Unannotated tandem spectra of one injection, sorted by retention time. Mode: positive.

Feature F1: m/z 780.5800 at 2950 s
184.004|8.3
387.278|24.1
388.284|46.0
389.293|30.4
392.291|69.8
393.281|100.0
394.268|52.3
418.315|6.7
419.307|10.3
420.298|6.8
639.595|45.9
721.516|6.8
762.597|32.5

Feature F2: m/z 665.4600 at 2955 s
552.370|5.9
553.376|13.9
608.467|21.6
609.419|100.0
610.177|4.2

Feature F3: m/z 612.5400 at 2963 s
221.064|4.3
269.157|7.0
270.234|5.1
281.020|4.4
283.109|5.3
285.175|4.1
286.192|4.2
307.276|30.2
308.285|31.0
355.061|50.6
356.067|41.2
357.065|100.0
358.082|18.3
373.135|7.3
520.523|9.6
538.523|4.5
556.525|4.6
576.544|4.1
579.175|7.4
594.489|23.3
595.393|13.0

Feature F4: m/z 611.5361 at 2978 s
203.115|5.4
221.040|6.9
267.104|7.0
269.165|10.2
281.036|7.3
282.010|4.6
285.184|8.4
289.348|4.3
305.241|5.2
307.262|54.5
339.274|4.8
340.289|6.1
355.054|85.6
356.036|100.0
357.057|46.4
371.112|4.8
372.076|6.7
373.182|4.4
519.532|10.7
537.490|4.8
555.439|11.0
576.519|9.4
578.159|6.2
593.647|27.0
594.604|12.9

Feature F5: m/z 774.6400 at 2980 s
184.007|100.0
185.001|13.4
390.237|7.0
633.532|9.1
651.557|4.0
731.502|54.0

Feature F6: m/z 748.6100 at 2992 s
184.013|100.0
185.010|22.6
186.011|8.9
364.235|52.9
385.266|20.3
607.565|4.7
730.528|9.6

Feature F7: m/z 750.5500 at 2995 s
183.971|4.0
359.226|10.1
361.256|16.7
364.241|100.0
365.258|4.4
387.261|44.4
390.273|65.4
392.267|36.2
609.528|14.1
707.531|20.2
732.541|32.0

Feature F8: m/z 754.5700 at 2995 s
362.274|6.0
363.274|4.0
392.309|15.3
393.303|22.1
394.306|12.8
613.577|100.0
736.593|7.9

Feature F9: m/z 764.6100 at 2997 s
184.016|100.0
184.998|28.3
186.008|11.2
623.506|4.9

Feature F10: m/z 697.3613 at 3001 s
305.283|19.3
323.294|100.0
340.000|24.0
641.461|4.2
680.272|85.0

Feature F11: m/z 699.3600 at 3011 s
305.285|14.7
307.302|7.0
323.305|69.6
324.331|29.2
325.384|38.0
340.073|12.4
341.927|13.6
680.925|5.8
681.733|14.5
682.359|100.0

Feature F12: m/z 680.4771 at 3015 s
184.134|8.2
311.266|100.0
369.428|4.7
537.445|9.8
539.610|8.5
568.429|7.5
623.379|9.4
624.414|87.2
662.486|33.6
663.559|30.4

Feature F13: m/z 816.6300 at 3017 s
184.017|100.0
185.046|23.9
186.023|8.0
432.323|13.1
631.601|27.2
675.621|5.0
757.624|14.3
773.539|5.2

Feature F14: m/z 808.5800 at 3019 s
184.026|100.0
625.650|9.4
653.690|4.3
667.550|10.1
749.547|59.5
750.586|5.1

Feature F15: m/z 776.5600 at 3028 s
184.003|21.9
385.250|38.0
387.264|4.8
390.266|12.6
392.269|100.0
591.565|4.3
635.562|6.3
732.525|4.6
733.521|7.9
758.552|17.0

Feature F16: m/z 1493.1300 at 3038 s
605.729|13.9
606.695|6.9
704.718|15.4
705.621|9.8
718.678|5.0
720.683|7.3
721.587|12.5
732.582|54.6
733.621|63.6
734.651|17.6
735.574|8.8
745.650|9.4
746.633|77.2
747.597|100.0
748.704|12.8
758.923|8.9
759.957|7.8
760.625|70.4
761.634|80.8
762.732|4.5
772.668|10.6
773.772|9.2
774.631|13.4
775.692|7.0
786.601|4.3
787.744|5.1
788.676|13.5
789.801|8.1
790.625|5.5
915.763|4.9
930.909|7.6
944.639|4.5
971.748|10.1
972.745|5.5
973.760|7.0
1434.097|12.9

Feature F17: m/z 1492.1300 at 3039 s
605.620|14.0
704.604|7.8
706.731|6.0
718.632|8.6
720.644|5.8
732.526|55.7
734.640|4.4
745.966|6.3
746.636|100.0
747.576|6.2
748.595|5.0
758.697|11.7
760.679|71.9
772.697|8.8
773.715|4.9
774.674|14.8
786.703|6.4
787.726|4.1
788.699|12.6
789.749|11.4
971.796|8.3
972.833|11.1
1432.972|6.5

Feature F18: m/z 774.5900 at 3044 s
184.022|100.0
184.999|7.1
385.258|6.0
390.265|17.9
632.593|6.2
633.584|42.9
731.522|19.9

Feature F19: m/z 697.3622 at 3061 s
305.288|18.7
323.308|100.0
339.978|22.4
680.284|85.1

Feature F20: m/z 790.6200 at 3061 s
184.002|100.0
185.002|26.9
186.014|8.6
406.300|4.6
605.561|37.7
649.517|10.1

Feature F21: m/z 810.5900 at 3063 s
184.034|63.6
625.555|5.9
627.578|17.9
655.598|4.3
750.659|8.2
751.562|100.0
752.535|4.4

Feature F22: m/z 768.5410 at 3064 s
184.033|15.2
627.559|100.0
709.554|7.5
725.527|17.6

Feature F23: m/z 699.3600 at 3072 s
305.336|10.9
323.305|59.2
324.316|23.2
325.315|29.5
340.059|11.2
341.197|5.1
342.128|10.4
537.595|4.9
643.589|5.9
680.778|4.2
682.233|100.0

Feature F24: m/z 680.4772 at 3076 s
184.098|7.9
311.349|9.1
568.395|14.3
606.450|4.2
623.563|14.2
624.428|100.0
625.340|5.4
662.484|49.0
663.553|17.4

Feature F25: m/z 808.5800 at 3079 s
184.046|100.0
391.264|4.4
625.573|15.1
628.644|23.6
646.640|9.5
667.608|10.1
748.670|5.1
749.570|79.2
750.578|5.5

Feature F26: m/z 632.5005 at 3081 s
265.237|10.5
291.206|5.5
293.208|12.4
294.348|4.4
341.281|10.9
342.274|6.6
347.256|8.9
349.376|4.4
391.217|6.0
447.116|30.3
503.217|100.0
503.880|5.5
521.294|4.0
557.624|5.3
558.797|14.6
559.428|31.8
577.414|30.7
597.350|4.8
613.664|8.8
614.716|36.4
615.494|49.3

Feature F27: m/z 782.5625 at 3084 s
184.027|48.9
365.252|4.5
599.529|16.0
627.581|10.5
641.623|18.9
723.527|100.0
724.531|4.0

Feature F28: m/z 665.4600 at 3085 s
552.365|5.6
553.370|12.6
608.457|21.6
609.409|100.0
610.124|4.0

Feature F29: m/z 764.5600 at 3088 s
184.011|100.0
185.015|27.1
186.009|17.8
378.252|27.8
387.278|13.2
579.597|9.0
623.500|48.4
721.553|4.8
746.658|6.8

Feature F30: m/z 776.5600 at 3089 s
184.012|23.4
385.252|36.5
387.268|5.2
390.247|13.1
392.285|100.0
591.548|7.2
635.564|7.9
733.527|19.8
758.571|16.8

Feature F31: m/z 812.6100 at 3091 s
184.027|93.5
184.960|6.7
627.583|100.0
628.582|5.7
752.588|26.2
753.585|20.8

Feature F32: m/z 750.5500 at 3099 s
183.987|5.2
359.244|9.0
361.258|16.3
364.260|100.0
365.257|5.1
387.276|45.9
390.265|64.7
392.290|33.1
609.568|16.4
707.536|5.2
732.565|31.5

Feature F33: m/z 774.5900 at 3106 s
184.037|100.0
184.984|8.8
385.245|6.9
390.274|20.8
633.585|21.8
731.528|27.6

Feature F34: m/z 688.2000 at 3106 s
340.998|5.5
341.995|5.2
343.010|17.0
343.983|7.6
344.972|7.1
355.069|5.6
356.051|7.6
357.032|20.5
358.040|9.4
359.042|11.0
429.063|14.8
430.090|24.7
431.078|100.0
432.099|56.6
433.053|88.6
671.235|4.0

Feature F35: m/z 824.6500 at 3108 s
184.010|100.0
184.976|7.3
625.611|5.3
639.591|5.1
683.628|35.6
765.547|14.1

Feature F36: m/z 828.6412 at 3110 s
184.010|100.0
628.570|7.2
629.559|59.5
643.610|6.6
769.496|14.7
785.568|6.8

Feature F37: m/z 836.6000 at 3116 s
184.009|40.4
651.550|100.0
776.616|5.8
777.581|22.5

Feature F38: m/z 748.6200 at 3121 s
184.034|97.3
185.013|22.7
186.021|7.7
364.252|80.3
385.272|31.4
390.297|5.6
605.559|9.2
606.593|12.3
607.593|100.0
730.552|15.7

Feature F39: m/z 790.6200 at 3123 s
184.013|100.0
185.002|24.0
186.000|6.7
605.547|44.7
649.523|17.2
731.538|4.6
747.526|7.4

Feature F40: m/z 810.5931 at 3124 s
184.027|76.3
625.544|7.5
627.590|19.8
655.577|6.6
669.608|9.0
750.571|9.4
751.552|100.0
752.549|5.4

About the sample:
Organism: Homo sapiens
Instrument: LTQ Orbitrap Velos
Study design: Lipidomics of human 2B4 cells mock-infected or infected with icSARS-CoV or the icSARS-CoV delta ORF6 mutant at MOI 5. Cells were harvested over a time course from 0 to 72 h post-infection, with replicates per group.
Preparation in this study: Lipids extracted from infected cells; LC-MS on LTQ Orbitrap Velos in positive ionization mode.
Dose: MOI 5
Material: cells
Method: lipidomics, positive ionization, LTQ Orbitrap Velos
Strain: 2B4
Time: 0 h post-infection
Treatment: icSARS-CoV infection
Project: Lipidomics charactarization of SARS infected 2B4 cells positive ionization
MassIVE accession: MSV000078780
